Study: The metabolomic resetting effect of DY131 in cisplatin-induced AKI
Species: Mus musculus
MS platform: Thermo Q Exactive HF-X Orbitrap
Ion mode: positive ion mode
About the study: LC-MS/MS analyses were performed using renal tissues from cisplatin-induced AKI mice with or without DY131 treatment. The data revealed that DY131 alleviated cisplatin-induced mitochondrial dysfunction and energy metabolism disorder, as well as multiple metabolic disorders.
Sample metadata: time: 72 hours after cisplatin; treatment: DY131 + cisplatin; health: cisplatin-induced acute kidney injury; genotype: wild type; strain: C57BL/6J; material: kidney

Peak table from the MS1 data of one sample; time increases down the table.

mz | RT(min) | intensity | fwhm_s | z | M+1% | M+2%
564.4 | 1.76 | 1.4e5 | 11 | - | - | -
181.0 | 1.78 | 1.1e5 | 5 | - | - | -
626.5 | 1.78 | 9.6e4 | 12 | - | - | -
180.1 | 1.78 | 6.8e4 | 11 | - | - | -
150.1 | 1.79 | 1.0e5 | 6 | - | - | -
339.3 | 1.81 | 7.7e4 | 13 | - | - | -
83.6 | 1.81 | 4.3e4 | 8 | - | - | -
855.6 | 1.82 | 1.2e5 | 7 | - | - | -
153.1 | 1.82 | 9.6e4 | 29 | - | - | -
84.1 | 1.84 | 2.1e5 | 20 | - | - | -
777.6 | 1.85 | 9.3e4 | 6 | - | - | -
85.1 | 1.87 | 2.1e5 | 10 | - | - | -
401.3 | 1.87 | 8.4e4 | 6 | - | - | -
171.1 | 1.91 | 1.8e5 | 69 | - | - | -
158.1 | 1.91 | 6.2e4 | 5 | - | - | -
89.1 | 1.93 | 9.5e4 | 22 | - | - | -
138.1 | 1.94 | 1.2e5 | 12 | - | - | -
608.4 | 1.94 | 1.1e5 | 19 | - | - | -
199.2 | 1.94 | 5.4e4 | 13 | - | - | -
88.1 | 1.96 | 1.2e5 | 62 | - | - | -
127.1 | 1.96 | 8.1e4 | 44 | - | - | -
226.2 | 1.97 | 9.1e4 | 9 | - | - | -
222.0 | 1.97 | 8.0e4 | 16 | - | - | -
98.1 | 1.97 | 6.5e4 | 33 | - | - | -
337.3 | 1.99 | 1.1e5 | 14 | - | - | -
83.1 | 2.00 | 3.1e5 | 15 | - | - | -
130.1 | 2.00 | 1.2e5 | 5 | - | - | -
140.1 | 2.02 | 2.2e5 | 4 | - | - | -
84.1 | 2.03 | 2.3e5 | 48 | - | - | -
113.1 | 2.03 | 1.6e5 | 9 | - | - | -
652.4 | 2.03 | 1.4e5 | 13 | - | - | -
623.5 | 2.03 | 1.2e5 | 20 | - | - | -
118.1 | 2.03 | 8.6e4 | 5 | - | - | -
224.1 | 2.03 | 8.0e4 | 19 | - | - | -
244.2 | 2.03 | 7.6e4 | 9 | - | - | -
625.5 | 2.05 | 1.7e5 | 40 | - | - | -
187.1 | 2.05 | 6.8e4 | 40 | - | - | -
726.5 | 2.08 | 2.9e5 | 45 | - | - | -
288.2 | 2.08 | 8.1e4 | 20 | - | - | -
166.0 | 2.09 | 1.6e5 | 20 | - | - | -
718.6 | 2.09 | 1.2e5 | 23 | - | - | -
140.1 | 2.11 | 2.5e5 | 5 | - | - | -
241.0 | 2.11 | 1.2e5 | 7 | - | - | -
628.5 | 2.11 | 8.6e4 | 56 | - | - | -
141.1 | 2.11 | 5.7e4 | 12 | - | - | -
158.1 | 2.11 | 4.6e4 | 7 | - | - | -
339.3 | 2.12 | 7.1e4 | 6 | - | - | -
626.5 | 2.14 | 9.5e4 | 30 | - | - | -
244.3 | 2.16 | 3.1e5 | 4 | - | - | -
337.3 | 2.16 | 1.1e5 | 11 | - | - | -
95.0 | 2.16 | 1.0e5 | 6 | - | - | -
130.1 | 2.16 | 8.1e4 | 34 | - | - | -
167.1 | 2.17 | 1.9e5 | 12 | - | - | -
232.1 | 2.17 | 1.1e5 | 19 | - | - | -
701.5 | 2.17 | 7.1e4 | 19 | - | - | -
399.2 | 2.17 | 6.4e4 | 13 | - | - | -
600.5 | 2.19 | 1.0e5 | 34 | - | - | -
696.4 | 2.22 | 9.5e4 | 15 | - | - | -
144.1 | 2.22 | 5.2e4 | 15 | - | - | -
730.5 | 2.23 | 2.5e5 | 19 | - | - | -
85.1 | 2.23 | 8.3e4 | 16 | - | - | -
771.6 | 2.25 | 1.8e5 | 5 | - | - | -
207.2 | 2.25 | 7.1e4 | 39 | - | - | -
251.1 | 2.28 | 9.3e4 | 9 | - | - | -
89.1 | 2.28 | 8.8e4 | 5 | - | - | -
140.1 | 2.29 | 2.9e5 | 13 | - | - | -
599.5 | 2.29 | 2.3e5 | 21 | - | - | -
700.5 | 2.29 | 1.4e5 | 27 | - | - | -
194.2 | 2.29 | 1.1e5 | 44 | - | - | -
80.0 | 2.29 | 6.1e4 | 17 | - | - | -
100.1 | 2.31 | 1.1e5 | 53 | - | - | -
116.1 | 2.31 | 8.4e4 | 5 | - | - | -
180.1 | 2.31 | 5.7e4 | 22 | - | - | -
209.2 | 2.31 | 4.2e4 | 6 | - | - | -
702.5 | 2.32 | 1.8e5 | 23 | - | - | -
601.5 | 2.32 | 6.8e4 | 16 | - | - | -
83.1 | 2.34 | 3.5e5 | 43 | - | - | -
718.6 | 2.34 | 2.1e5 | 27 | - | - | -
813.6 | 2.34 | 2.0e5 | 9 | - | - | -
754.5 | 2.34 | 1.8e5 | 21 | 1 | 39 | -
177.1 | 2.34 | 1.2e5 | 4 | - | - | -
368.3 | 2.35 | 1.6e5 | 5 | - | - | -
148.1 | 2.35 | 7.4e4 | 21 | - | - | -
90.1 | 2.37 | 1.8e5 | 19 | - | - | -
211.1 | 2.37 | 1.5e5 | 8 | - | - | -
731.5 | 2.37 | 1.3e5 | 7 | - | - | -
701.5 | 2.37 | 5.8e4 | 6 | - | - | -
366.3 | 2.38 | 1.2e5 | 4 | - | - | -
703.5 | 2.38 | 9.1e4 | 21 | - | - | -
94.1 | 2.38 | 8.7e4 | 18 | - | - | -
752.9 | 2.38 | 8.5e4 | 16 | - | - | -
379.2 | 2.40 | 1.6e5 | 14 | - | - | -
421.3 | 2.40 | 1.1e5 | 14 | - | - | -
218.1 | 2.40 | 5.5e4 | 8 | - | - | -
153.1 | 2.41 | 8.8e4 | 25 | - | - | -
757.6 | 2.43 | 3.9e5 | 19 | - | - | -
720.6 | 2.43 | 2.8e5 | 24 | - | - | -
717.5 | 2.43 | 1.6e5 | 26 | - | - | -
88.1 | 2.43 | 1.2e5 | 15 | - | - | -
340.1 | 2.43 | 9.7e4 | 41 | - | - | -
370.7 | 2.43 | 6.4e4 | 8 | - | - | -
212.1 | 2.44 | 1.3e5 | 24 | - | - | -
379.7 | 2.44 | 6.9e4 | 10 | - | - | -
332.3 | 2.44 | 6.3e4 | 6 | - | - | -
236.1 | 2.44 | 3.9e4 | 7 | - | - | -
235.1 | 2.47 | 1.3e5 | 8 | - | - | -
260.1 | 2.47 | 1.2e5 | 13 | - | - | -
224.1 | 2.47 | 6.6e4 | 8 | - | - | -
721.6 | 2.49 | 1.4e5 | 25 | - | - | -
692.6 | 2.49 | 9.5e4 | 26 | 1 | 58 | -
304.3 | 2.49 | 9.3e4 | 5 | - | - | -
603.5 | 2.49 | 4.0e4 | 13 | - | - | -
327.1 | 2.49 | 3.3e4 | 5 | - | - | -
74.1 | 2.50 | 1.5e5 | 19 | - | - | -
360.3 | 2.50 | 7.0e4 | 10 | - | - | -
106.0 | 2.50 | 3.6e4 | 7 | - | - | -
109.1 | 2.52 | 8.7e4 | 17 | - | - | -
237.2 | 2.52 | 6.4e4 | 16 | - | - | -
144.1 | 2.52 | 6.3e4 | 11 | - | - | -
312.3 | 2.52 | 5.0e4 | 8 | - | - | -
401.8 | 2.53 | 7.1e4 | 9 | - | - | -
575.5 | 2.53 | 6.1e4 | 23 | - | - | -
186.1 | 2.53 | 5.2e4 | 8 | - | - | -
443.3 | 2.55 | 1.0e5 | 9 | - | - | -
132.1 | 2.55 | 9.2e4 | 25 | - | - | -
303.1 | 2.55 | 7.6e4 | 25 | - | - | -
116.1 | 2.55 | 7.3e4 | 14 | - | - | -
258.1 | 2.55 | 7.0e4 | 17 | - | - | -
169.1 | 2.56 | 2.3e5 | 21 | - | - | -
138.1 | 2.56 | 2.0e5 | 26 | - | - | -
401.3 | 2.56 | 1.9e5 | 10 | - | - | -
288.3 | 2.56 | 1.4e5 | 18 | - | - | -
81.0 | 2.56 | 1.1e5 | 19 | - | - | -
325.1 | 2.56 | 8.6e4 | 7 | - | - | -
193.1 | 2.56 | 4.3e4 | 4 | - | - | -
202.1 | 2.56 | 3.6e4 | 7 | - | - | -
97.0 | 2.58 | 3.7e5 | 26 | - | - | -
285.1 | 2.58 | 2.8e5 | 34 | - | - | -
326.1 | 2.58 | 2.2e5 | 22 | - | - | -
162.1 | 2.58 | 2.1e5 | 38 | - | - | -
253.1 | 2.58 | 1.4e5 | 5 | - | - | -
95.1 | 2.58 | 1.3e5 | 24 | - | - | -
178.1 | 2.58 | 1.3e5 | 13 | - | - | -
558.3 | 2.58 | 8.7e4 | 7 | - | - | -
142.1 | 2.58 | 8.6e4 | 49 | - | - | -
200.0 | 2.58 | 8.6e4 | 20 | - | - | -
140.1 | 2.59 | 2.5e5 | 14 | - | - | -
129.1 | 2.59 | 2.4e5 | 13 | - | - | -
165.1 | 2.59 | 2.2e5 | 15 | - | - | -
191.1 | 2.59 | 2.0e5 | 5 | - | - | -
247.1 | 2.59 | 1.2e5 | 14 | - | - | -
160.1 | 2.59 | 1.2e5 | 18 | - | - | -
113.1 | 2.59 | 1.1e5 | 29 | - | - | -
866.6 | 2.59 | 1.0e5 | 16 | - | - | -
159.1 | 2.59 | 7.4e4 | 18 | - | - | -
96.0 | 2.59 | 5.9e4 | 25 | - | - | -
196.0 | 2.59 | 5.5e4 | 13 | - | - | -
220.1 | 2.59 | 3.4e4 | 4 | - | - | -
151.1 | 2.61 | 2.2e5 | 5 | - | - | -
862.6 | 2.61 | 1.5e5 | 5 | - | - | -
154.1 | 2.62 | 2.1e5 | 7 | - | - | -
290.1 | 2.62 | 2.0e5 | 9 | - | - | -
574.3 | 2.62 | 1.4e5 | 6 | - | - | -
98.1 | 2.62 | 9.3e4 | 35 | - | - | -
539.3 | 2.62 | 7.0e4 | 6 | - | - | -
310.2 | 2.62 | 5.7e4 | 18 | - | - | -
557.3 | 2.64 | 3.1e5 | 7 | - | - | -
104.1 | 2.64 | 2.7e5 | 9 | - | - | -
193.1 | 2.64 | 1.2e5 | 5 | - | - | -
352.2 | 2.65 | 2.1e5 | 4 | - | - | -
423.3 | 2.65 | 2.0e5 | 8 | - | - | -
86.1 | 2.65 | 1.7e5 | 7 | - | - | -
90.1 | 2.65 | 1.5e5 | 6 | - | - | -
342.3 | 2.67 | 3.3e5 | 6 | 1 | 28 | -
465.3 | 2.67 | 8.8e4 | 5 | - | - | -
148.0 | 2.67 | 5.7e4 | 5 | - | - | -
340.3 | 2.68 | 3.2e5 | 7 | - | - | -
390.3 | 2.68 | 1.1e5 | 8 | - | - | -
860.6 | 2.70 | 3.3e5 | 5 | - | - | -
256.3 | 2.70 | 3.3e5 | 19 | - | - | -
508.3 | 2.70 | 3.0e5 | 5 | - | - | -
201.0 | 2.71 | 1.7e5 | 6 | - | - | -
338.3 | 2.71 | 1.2e5 | 7 | - | - | -
484.3 | 2.73 | 2.1e5 | 7 | - | - | -
88.1 | 2.73 | 1.0e5 | 4 | - | - | -
583.5 | 2.76 | 3.2e5 | 4 | - | - | -
147.0 | 2.83 | 3.3e5 | 11 | - | - | -
703.5 | 2.83 | 3.1e5 | 7 | - | - | -
239.1 | 2.85 | 1.9e5 | 7 | - | - | -
99.0 | 2.85 | 1.7e5 | 5 | - | - | -
603.6 | 2.88 | 2.8e5 | 6 | - | - | -
398.8 | 2.89 | 2.1e5 | 10 | - | - | -
100.1 | 2.89 | 1.2e5 | 9 | - | - | -
704.5 | 2.91 | 3.8e5 | 6 | - | - | -
90.1 | 2.91 | 1.8e5 | 13 | - | - | -
81.0 | 2.91 | 9.3e4 | 9 | - | - | -
113.0 | 2.94 | 3.3e5 | 4 | - | - | -
285.1 | 2.94 | 2.6e5 | 6 | - | - | -
99.1 | 2.94 | 2.5e5 | 11 | - | - | -
129.1 | 2.94 | 1.9e5 | 12 | - | - | -
